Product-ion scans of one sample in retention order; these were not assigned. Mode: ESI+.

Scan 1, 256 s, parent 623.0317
623.034:25 558.017:48 541.013:14 540.007:100 477.989:63 475.994:47 457.987:16 455.987:37 415.974:29 413.978:41 393.972:64 352.947:13 351.961:19 333.950:20 331.956:38 291.938:14 289.944:27 125.991:19

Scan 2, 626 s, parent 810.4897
810.491:100 808.497:5 692.382:6 610.376:8 355.141:4

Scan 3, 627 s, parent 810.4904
810.490:100 692.383:3 610.378:6

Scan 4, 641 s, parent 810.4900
810.489:100 808.495:4 692.378:4 610.376:5 454.153:4

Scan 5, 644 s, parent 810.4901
810.489:100 808.498:6 692.384:4 610.376:5

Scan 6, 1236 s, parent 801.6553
801.657:100 545.419:9 266.180:6 265.179:35

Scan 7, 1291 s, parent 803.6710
803.672:100 801.657:24 265.177:4

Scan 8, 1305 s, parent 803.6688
803.674:100 801.657:24 547.436:6 267.194:10 265.178:4

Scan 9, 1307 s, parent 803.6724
803.670:100 801.655:20 267.194:4

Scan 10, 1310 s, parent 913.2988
913.295:100 911.646:19 911.312:13 170.111:5 85.064:5

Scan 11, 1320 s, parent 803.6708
803.672:100 801.658:15 547.433:5 267.192:6 95.086:4

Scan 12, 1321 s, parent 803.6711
803.672:100 801.656:18 547.431:6 267.192:5 265.178:5

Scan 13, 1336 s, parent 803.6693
803.673:100 801.655:18 537.487:4 267.192:6 265.176:6

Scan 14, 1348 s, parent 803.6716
803.671:100 801.655:17 267.195:8 265.176:4

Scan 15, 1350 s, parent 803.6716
803.672:100 801.657:19 547.432:6 267.191:6 265.177:4

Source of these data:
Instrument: impact
Run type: blank
Dataset: Burkholderia trimethoprim LB
